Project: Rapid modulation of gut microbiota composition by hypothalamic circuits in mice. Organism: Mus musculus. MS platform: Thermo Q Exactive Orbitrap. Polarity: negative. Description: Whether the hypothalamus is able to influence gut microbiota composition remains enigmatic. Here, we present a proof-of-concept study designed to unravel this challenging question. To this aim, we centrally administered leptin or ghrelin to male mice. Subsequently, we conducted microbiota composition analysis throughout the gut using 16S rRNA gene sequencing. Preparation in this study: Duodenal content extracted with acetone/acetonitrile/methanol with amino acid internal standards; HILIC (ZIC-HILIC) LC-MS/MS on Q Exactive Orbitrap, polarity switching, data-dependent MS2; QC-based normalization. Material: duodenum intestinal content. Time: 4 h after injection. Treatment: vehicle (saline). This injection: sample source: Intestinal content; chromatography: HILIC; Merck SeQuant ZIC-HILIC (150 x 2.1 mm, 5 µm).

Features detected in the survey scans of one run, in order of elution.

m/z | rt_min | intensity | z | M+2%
627.193 | 13.47 | 9.0e4 | - | -
576.194 | 13.47 | 5.2e4 | - | -
199.110 | 13.47 | 3.1e4 | - | -
386.034 | 13.52 | 6.8e5 | 1 | -
90.981 | 13.52 | 3.5e5 | - | -
192.068 | 13.52 | 7.0e4 | - | -
213.125 | 13.52 | 3.7e4 | - | -
186.078 | 13.52 | 3.7e4 | - | -
317.010 | 13.57 | 1.1e5 | - | -
366.215 | 13.63 | 2.9e5 | - | -
262.104 | 13.63 | 2.3e5 | - | -
232.932 | 13.63 | 1.6e5 | - | -
303.131 | 13.63 | 1.5e5 | - | -
288.084 | 13.63 | 7.7e4 | - | -
183.005 | 13.63 | 3.9e4 | - | -
606.074 | 13.68 | 6.9e5 | 1 | -
202.084 | 13.68 | 4.2e5 | - | -
187.943 | 13.68 | 1.4e5 | - | -
182.998 | 13.68 | 1.1e5 | - | -
454.303 | 13.68 | 9.2e4 | - | -
319.126 | 13.68 | 8.7e4 | - | -
371.266 | 13.68 | 5.2e4 | - | -
159.966 | 13.68 | 5.2e4 | - | -
165.057 | 13.68 | 3.5e4 | - | -
246.988 | 13.68 | 3.3e4 | - | -
96.970 | 13.73 | 3.8e5 | - | -
175.026 | 13.73 | 1.8e5 | - | -
628.058 | 13.73 | 1.2e5 | - | -
145.052 | 13.73 | 8.5e4 | - | -
91.022 | 13.73 | 7.4e4 | - | -
131.073 | 13.73 | 7.2e4 | - | -
135.972 | 13.73 | 6.3e4 | - | -
92.035 | 13.73 | 5.2e4 | - | -
330.142 | 13.73 | 4.1e4 | - | -
137.047 | 13.73 | 3.1e4 | - | -
271.228 | 13.73 | 3.0e4 | - | -
73.971 | 13.73 | 2.4e4 | - | -
218.079 | 13.79 | 4.3e5 | - | -
259.105 | 13.79 | 4.3e5 | - | -
140.013 | 13.79 | 1.5e5 | - | -
322.045 | 13.79 | 1.4e5 | - | -
229.005 | 13.79 | 1.0e5 | - | -
346.137 | 13.79 | 6.9e4 | - | -
258.916 | 13.79 | 6.4e4 | - | -
435.236 | 13.84 | 8.8e4 | - | -
349.137 | 13.84 | 8.3e4 | - | -
146.925 | 13.84 | 4.0e4 | - | -
116.909 | 13.84 | 3.1e4 | - | -
62.985 | 13.84 | 2.8e4 | - | -
126.937 | 13.89 | 6.4e5 | - | -
66.010 | 13.89 | 9.8e4 | - | -
233.936 | 13.89 | 4.3e4 | - | -
182.924 | 13.89 | 3.3e4 | - | -
194.925 | 13.89 | 3.3e4 | - | -
69.009 | 13.89 | 3.2e4 | - | -
152.997 | 13.89 | 2.7e4 | - | -
424.279 | 13.89 | 2.3e4 | - | -
439.143 | 13.95 | 4.7e5 | - | -
254.063 | 13.95 | 2.4e5 | - | -
292.115 | 13.95 | 2.2e5 | - | -
188.069 | 13.95 | 2.0e5 | - | -
412.124 | 13.95 | 1.8e5 | - | -
254.015 | 13.95 | 8.5e4 | - | -
96.010 | 13.95 | 6.2e4 | - | -
514.283 | 13.95 | 5.3e4 | - | -
107.995 | 13.95 | 5.0e4 | - | -
221.903 | 13.95 | 4.6e4 | - | -
218.042 | 13.95 | 3.7e4 | - | -
84.944 | 13.95 | 3.6e4 | - | -
281.249 | 13.95 | 3.1e4 | - | -
143.072 | 13.95 | 2.5e4 | - | -
91.028 | 14.00 | 3.8e5 | - | -
301.131 | 14.00 | 1.8e5 | - | -
192.034 | 14.00 | 1.2e5 | - | -
157.977 | 14.00 | 1.0e5 | - | -
116.930 | 14.00 | 8.7e4 | - | -
142.983 | 14.00 | 8.2e4 | - | -
203.937 | 14.00 | 7.7e4 | - | -
229.937 | 14.00 | 7.0e4 | - | -
248.078 | 14.00 | 6.4e4 | - | -
255.029 | 14.00 | 5.6e4 | - | -
144.925 | 14.00 | 4.9e4 | - | -
295.228 | 14.00 | 4.3e4 | - | -
139.005 | 14.00 | 3.9e4 | - | -
162.984 | 14.00 | 3.7e4 | - | -
267.953 | 14.00 | 3.6e4 | - | -
86.000 | 14.06 | 3.0e5 | - | -
245.089 | 14.06 | 2.2e5 | - | -
248.922 | 14.06 | 2.0e5 | - | -
157.013 | 14.06 | 1.6e5 | - | -
134.866 | 14.06 | 1.3e5 | - | -
182.981 | 14.06 | 1.2e5 | - | -
159.973 | 14.06 | 9.2e4 | - | -
172.959 | 14.06 | 9.0e4 | - | -
320.110 | 14.06 | 6.8e4 | - | -
214.881 | 14.06 | 6.4e4 | - | -
130.959 | 14.06 | 6.0e4 | - | -
63.993 | 14.06 | 6.0e4 | - | -
164.837 | 14.06 | 5.7e4 | - | -
450.286 | 14.06 | 5.2e4 | - | -
